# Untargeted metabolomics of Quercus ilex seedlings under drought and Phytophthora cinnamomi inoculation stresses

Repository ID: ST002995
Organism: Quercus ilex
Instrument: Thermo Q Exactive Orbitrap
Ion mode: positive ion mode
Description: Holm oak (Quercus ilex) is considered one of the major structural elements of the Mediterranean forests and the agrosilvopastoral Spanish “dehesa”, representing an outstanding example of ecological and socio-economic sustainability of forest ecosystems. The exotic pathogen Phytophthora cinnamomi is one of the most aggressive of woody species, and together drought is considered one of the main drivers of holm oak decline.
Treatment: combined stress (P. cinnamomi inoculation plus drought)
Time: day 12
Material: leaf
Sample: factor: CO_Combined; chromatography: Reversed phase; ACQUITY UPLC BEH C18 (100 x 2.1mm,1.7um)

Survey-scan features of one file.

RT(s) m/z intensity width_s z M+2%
304 155.106 3.4e6 3 - -
304 223.132 3.3e6 3 1 -
304 227.091 2.4e6 3 - -
304 249.073 2.3e6 3 - -
304 426.223 2.3e6 3 - -
304 293.123 1.9e6 3 - -
304 169.085 1.7e6 3 - -
304 327.073 1.7e6 3 - -
304 460.274 1.5e6 2 - -
304 365.143 1.4e6 3 - -
305 471.271 1.3e7 3 1 6
305 165.091 1.0e7 3 1 -
305 151.148 8.3e6 3 1 -
305 151.075 7.8e6 3 1 -
305 105.070 7.5e6 3 1 -
305 85.065 7.4e6 3 1 -
305 515.188 6.4e6 3 1 -
305 468.262 5.7e6 2 2 -
305 123.116 5.2e6 3 1 -
305 356.192 4.9e6 3 2 -
305 580.333 4.3e6 2 2 -
305 109.065 3.9e6 3 - -
305 263.104 3.7e6 3 - -
305 131.085 2.6e6 3 - -
305 147.080 2.5e6 2 - -
305 438.234 2.5e6 2 2 -
305 411.213 2.4e6 3 - -
305 548.206 2.3e6 3 1 -
305 133.064 2.0e6 3 - -
305 171.116 1.9e6 3 - -
305 141.091 1.8e6 3 - -
305 91.054 1.4e6 3 - -
305 460.775 1.4e6 2 - -
305 107.085 1.3e7 3 1 -
305 326.163 5.8e6 3 2 -
305 133.101 4.2e6 3 1 -
305 249.043 3.4e6 4 1 -
305 214.093 2.5e6 3 2 -
305 137.132 2.4e6 3 - -
305 233.077 1.8e6 3 - -
305 139.075 1.8e6 3 - -
305 205.732 1.7e6 3 - -
305 184.064 1.7e6 2 - -
305 325.073 1.6e6 3 - -
305 111.080 1.4e6 3 - -
305 193.086 5.6e6 5 1 -
305 510.232 4.4e6 3 1 -
305 463.195 4.3e6 2 1 -
305 296.134 2.8e6 2 2 -
305 331.128 2.7e6 2 1 -
305 205.737 1.8e6 3 - -
305 208.552 1.7e6 2 - -
305 125.096 1.7e6 4 - -
305 122.104 1.4e6 3 - -
305 315.070 1.4e6 3 - -
305 208.153 1.4e6 2 - -
306 182.117 4.6e6 3 1 -
306 435.128 2.9e6 3 1 -
306 523.191 2.8e6 3 1 -
306 208.557 1.6e6 3 - -
306 153.091 1.6e6 3 - -
306 437.214 4.0e6 2 1 -
306 439.157 2.7e6 3 1 -
306 263.088 2.1e6 3 - -
306 434.201 2.0e6 3 - -
306 205.122 1.7e6 4 - -
306 451.234 1.5e6 2 - -
306 433.131 2.3e6 3 1 -
307 258.133 1.9e6 2 - -
307 207.102 1.6e6 3 - -
307 355.172 1.4e6 3 - -
307 403.157 8.9e6 2 1 -
307 127.075 8.1e6 3 1 -
307 131.070 7.0e6 3 1 -
307 236.149 4.5e6 3 1 -
307 423.185 3.8e6 3 1 -
307 229.047 2.9e6 3 - -
307 290.008 2.5e6 3 - -
307 205.107 2.3e6 3 - -
307 210.064 2.2e6 2 2 -
307 173.081 2.0e6 2 - -
307 335.133 1.9e6 4 - -
307 103.075 1.5e6 62 - -
307 293.016 1.4e6 2 - -
307 275.043 6.9e6 3 1 -
307 458.222 4.8e6 3 1 -
307 441.196 3.4e6 3 1 -
307 181.122 2.7e6 3 1 -
307 545.198 2.2e6 3 1 -
308 557.183 2.4e6 3 1 -
308 225.075 1.6e6 3 - -
308 207.065 1.5e6 5 - -
308 401.159 5.3e6 3 1 -
308 765.256 3.1e6 3 1 -
308 419.169 2.2e6 3 1 -
308 551.186 1.6e6 3 1 -
308 265.107 1.5e6 3 - -
308 249.112 1.1e7 3 1 -
308 129.054 2.9e6 12 - -
308 575.209 2.4e6 3 1 -
308 267.122 1.9e6 3 1 -
308 570.253 1.5e6 3 1 -
309 369.117 4.7e6 3 1 -
309 404.154 4.7e6 3 1 -
309 105.033 4.4e6 3 1 -
309 197.081 6.4e6 3 1 -
309 179.070 4.8e6 3 1 -
309 404.227 4.3e6 3 1 -
309 307.115 1.8e6 3 1 -
310 383.130 4.4e6 3 1 7
310 378.175 1.7e6 3 - -
310 382.185 1.5e6 4 1 -
310 163.075 9.5e6 4 1 -
310 365.134 7.3e6 3 1 4
310 387.141 5.7e6 4 1 -
310 151.111 5.2e6 3 1 -
310 134.996 4.9e6 28 - -
310 353.156 4.0e6 3 1 -
310 128.107 1.5e6 4 - -
310 109.101 1.1e7 3 1 -
310 131.049 5.2e6 5 1 -
310 517.188 1.7e6 4 - -
310 169.122 9.5e6 3 1 -
310 187.132 5.2e6 3 1 -
310 185.117 4.2e6 3 1 -
310 127.111 3.9e6 3 1 -
310 304.129 2.0e6 3 1 -
310 205.143 2.0e6 3 1 -
310 248.185 1.6e6 2 - -
310 250.201 1.6e6 3 - -
310 125.096 1.5e6 4 - -
310 123.044 1.4e6 4 - -
311 203.127 2.3e6 3 1 -
311 391.138 2.2e6 3 1 -
311 273.075 8.0e6 3 1 -
311 529.188 3.3e6 3 1 -
311 503.209 2.9e6 4 1 -
311 413.120 1.7e6 3 1 -
311 401.120 1.6e6 4 1 -
311 307.128 5.1e6 3 1 -
311 315.070 2.7e6 3 1 -
311 531.146 1.9e6 2 1 -
311 457.110 1.4e6 3 1 -
312 136.989 1.9e6 157 - -
312 379.174 1.5e6 3 1 -
312 242.175 1.0e7 3 1 -
312 433.167 4.7e6 3 1 -
312 237.110 1.9e6 5 - -
312 179.106 1.6e6 3 - -
312 417.115 1.4e6 3 1 -
313 423.125 3.5e6 3 1 -
313 164.984 2.3e6 63 - -
313 418.170 1.4e6 3 - -
313 570.254 6.7e6 3 1 7
314 251.127 4.0e6 4 1 -
314 202.143 2.9e6 3 1 -
314 224.125 1.4e6 3 - -
314 463.178 6.1e6 5 1 -
314 639.095 2.3e6 6 - -
314 623.230 2.2e6 3 1 -
314 541.188 2.2e6 3 1 -
314 211.096 2.1e6 4 1 -
314 371.167 1.3e7 3 1 2
314 617.113 1.2e7 3 1 7
314 483.147 5.2e6 3 1 -
314 487.214 3.7e6 3 1 -
314 477.173 1.6e6 3 1 -
314 551.187 1.5e6 4 1 -
315 477.193 5.3e6 4 1 5
315 612.301 1.9e6 2 1 -
315 567.242 1.8e6 2 1 -
315 197.081 1.6e6 3 - -
316 317.138 6.6e6 3 1 -
316 505.203 2.7e6 2 1 -
316 395.169 1.5e6 3 1 -
316 399.141 2.2e6 3 1 -
316 369.130 1.6e6 3 1 -
316 209.114 9.1e6 3 1 -
316 347.148 7.4e6 3 1 -
316 431.167 2.5e6 3 1 -
316 179.070 2.2e6 3 - -
316 182.190 1.9e6 3 - -
317 581.219 4.1e6 3 1 54
317 489.230 1.7e6 3 1 -
317 223.093 2.1e6 2 - -
317 571.199 1.6e6 2 1 -
317 465.136 1.4e6 4 1 -
317 487.178 6.7e6 3 1 -
317 275.091 5.4e6 3 1 -
317 465.196 2.0e6 3 1 -
318 474.202 1.4e6 3 - -
318 179.106 8.4e6 3 1 -
318 501.193 4.0e6 6 - -
318 214.143 2.6e6 2 - -
318 463.216 1.5e6 4 1 -
318 393.226 1.5e6 2 1 -
318 235.073 1.5e6 3 - -
318 383.130 4.6e6 3 1 -
318 325.128 2.5e6 3 1 -
318 378.175 2.3e6 3 1 -
318 317.029 2.3e6 3 1 -
318 623.230 1.7e6 3 1 -
318 371.146 1.4e6 3 1 -
319 406.149 4.9e6 3 1 -
319 451.086 2.9e6 3 1 -
319 451.195 2.2e6 3 1 -
319 481.227 2.0e6 3 - -
319 473.177 4.0e6 3 1 -
319 249.146 1.6e6 3 - -
319 503.209 1.3e7 3 1 10
319 465.172 7.1e6 3 1 -
319 211.130 6.8e6 3 1 23
319 279.053 3.5e6 3 1 -
319 171.138 2.6e6 3 - -
319 460.217 1.7e6 3 1 -
320 195.101 5.4e6 3 1 -
320 209.080 4.2e6 4 1 -
320 294.018 2.7e6 3 - -
320 240.159 1.4e6 3 - -
320 142.122 3.9e6 3 1 -
320 348.772 3.4e6 3 2 -
320 163.111 2.9e6 3 1 -
320 359.763 1.7e6 2 2 -
320 195.138 1.7e6 3 - -
320 515.209 1.2e7 3 1 4
320 270.206 2.2e6 3 1 -
320 510.253 2.1e6 3 1 -
321 303.013 6.7e6 3 1 -
321 311.148 5.6e6 8 1 -
321 493.227 3.3e6 3 1 -
321 457.037 3.1e6 4 1 -
321 364.196 1.2e7 3 1 3
321 153.127 7.4e6 3 1 -
321 249.112 3.3e6 3 - -
321 355.172 3.0e6 3 1 -
321 267.156 7.1e6 3 1 -
321 401.156 3.9e6 3 1 -
321 498.400 2.9e6 3 1 -
321 139.111 2.3e6 3 - -
322 209.114 4.9e6 4 1 -
322 331.153 2.4e6 5 1 -
322 387.201 1.8e6 3 1 -
322 470.369 1.6e6 3 1 -
322 527.136 5.1e6 3 1 -
322 203.127 3.6e6 3 1 -
322 145.086 2.5e6 3 - -
322 335.133 2.3e6 3 1 -
322 522.181 2.1e6 3 1 -
322 183.101 1.8e6 3 - -
322 347.148 1.5e6 3 1 81
322 418.206 2.7e6 2 1 -
323 423.162 8.4e6 3 1 -
323 169.122 7.7e6 4 1 -
323 185.117 7.5e6 3 1 -
323 107.049 6.8e6 3 1 -
323 248.185 1.9e6 3 - -
323 172.978 1.4e6 10 - -
323 662.222 3.7e6 3 1 -
323 131.010 1.9e6 62 - -
323 191.143 1.7e6 5 - -
323 260.091 1.7e6 3 2 -
323 465.172 9.0e6 2 1 4
323 227.164 3.9e6 3 1 -
323 460.217 1.9e6 3 1 -
323 378.175 1.4e6 3 - -
324 249.146 7.1e6 2 1 -
324 383.130 2.9e6 3 1 -
324 431.167 2.3e6 3 1 -
324 501.193 5.6e6 3 1 -
324 479.211 2.3e6 3 1 -
324 467.151 2.1e6 5 1 -
325 133.101 3.1e6 4 1 -
325 223.130 3.1e6 3 1 -
325 581.219 1.8e6 3 1 -
325 471.271 1.2e7 2 1 4
325 105.070 1.0e7 3 1 -
325 101.059 1.0e7 3 1 7
325 135.080 8.7e6 3 1 -
325 119.085 8.5e6 3 1 -
325 108.089 5.2e6 3 - -
325 559.214 5.1e6 4 1 -
325 309.100 4.9e6 3 1 -
325 151.075 4.7e6 3 1 -
325 109.065 4.5e6 3 1 -
325 244.122 3.8e6 2 2 -
325 177.127 3.6e6 3 1 -
325 433.206 3.1e6 4 1 -
325 171.116 3.1e6 3 - -
325 338.080 2.9e6 3 1 -
325 589.224 2.9e6 3 1 -
325 554.259 2.5e6 5 1 -
325 443.188 2.2e6 4 1 -
325 133.065 2.2e6 3 - -
325 121.064 2.1e6 3 - -
325 93.070 1.9e6 3 - -
325 165.127 1.5e6 3 - -
325 584.269 1.4e6 2 1 -
325 449.177 1.2e7 3 1 5
325 270.206 8.4e6 3 1 -
325 179.143 3.1e6 3 1 -
325 267.122 1.8e6 5 1 -
325 468.243 1.7e6 4 - -
325 584.437 4.5e6 3 1 9
325 292.722 3.9e6 3 2 -
325 529.204 3.8e6 3 1 -
325 211.130 2.7e6 3 1 -
326 309.130 3.7e6 3 1 -
326 451.216 2.6e6 3 1 -
326 507.222 2.4e6 3 1 -
326 524.248 1.5e6 3 1 -
326 123.117 1.2e7 4 1 -
326 498.254 5.6e6 3 1 -
326 183.138 2.3e6 4 1 -
326 379.174 1.8e6 3 1 -
327 331.153 2.3e6 3 1 -
327 249.112 1.3e7 5 1 -
327 353.156 5.2e6 3 1 -
327 447.162 3.5e6 3 1 -
328 193.086 6.3e6 3 1 5
328 187.133 3.3e6 3 1 -
328 129.054 2.9e6 52 - -
328 265.141 2.5e6 3 1 -
328 475.178 1.8e6 3 1 17
328 161.059 1.4e6 3 - -
328 363.143 1.2e7 3 1 3
328 547.178 1.1e7 3 1 6
328 209.114 8.2e6 3 1 -
328 232.190 1.5e6 3 - -
328 466.097 1.4e6 2 - -
328 303.013 9.1e6 3 1 -
328 542.222 2.8e6 3 1 -
328 162.091 2.4e6 3 - -
328 495.183 2.0e6 3 1 -
328 471.053 1.9e6 3 1 -
329 163.075 8.4e6 6 1 -
330 545.198 3.1e6 3 1 -
330 540.243 2.1e6 2 1 -
330 325.128 2.0e6 3 1 -
330 378.175 1.8e6 3 - -
330 383.131 4.9e6 3 1 -
330 211.096 2.0e6 3 1 -
330 591.204 1.9e6 2 1 -
330 487.084 1.2e7 3 1 -
330 303.049 7.4e6 3 1 -
330 443.190 3.5e6 3 1 -
330 263.127 3.3e6 3 1 -
330 361.164 3.2e6 3 1 -
330 575.210 1.5e6 3 1 -
331 389.177 5.7e6 3 1 -
331 205.143 2.8e6 3 1 -
331 447.221 2.5e6 4 1 -
331 524.248 5.6e6 3 1 -
331 507.221 2.9e6 3 1 -
331 397.164 2.8e6 5 1 -
331 529.203 1.0e7 3 1 -
331 489.193 1.5e6 3 1 -
332 289.070 2.4e6 3 1 -
332 417.151 2.4e6 3 1 -
332 402.183 2.0e6 3 2 -
332 482.259 1.4e6 3 1 -
332 465.232 3.9e6 4 1 -
332 571.199 3.5e6 3 1 -
332 579.219 1.7e6 4 1 -
332 171.138 1.6e6 3 - -
332 415.174 1.4e6 4 1 -
332 303.013 8.2e6 4 1 -
332 449.071 5.6e6 3 1 -
332 270.206 4.1e6 5 1 -
332 211.130 2.2e6 3 - -
332 471.052 2.0e6 3 1 -
332 147.117 1.8e6 5 1 -
332 531.204 1.7e6 10 1 -
333 163.111 8.4e6 3 1 -
333 597.229 5.7e6 5 1 8
333 165.091 4.9e6 3 1 -
333 195.138 3.3e6 3 1 -
333 601.118 2.1e6 3 1 -
333 161.132 2.1e6 4 - -
333 113.096 1.9e6 3 - -
333 137.096 4.1e6 6 1 -
333 151.075 2.2e6 3 - -
333 353.156 9.6e6 3 1 -
333 348.201 3.1e6 3 1 -
334 461.162 3.1e6 3 1 -
334 533.219 3.4e6 3 1 -
334 501.193 1.2e7 4 1 -
334 433.167 7.5e6 3 1 -
334 517.225 3.9e6 4 1 -
334 479.212 2.8e6 3 1 -
334 471.183 2.6e6 3 - -
334 200.143 2.3e6 3 1 -
334 521.200 1.9e6 3 1 -
334 507.204 1.6e6 3 1 20
335 209.153 5.1e6 5 - -
335 411.198 4.2e6 3 1 -
335 585.274 3.8e6 3 1 -
335 301.034 3.0e6 3 1 -
335 406.243 2.4e6 3 1 -
335 253.140 2.1e6 3 - -
335 231.159 1.7e6 2 - -
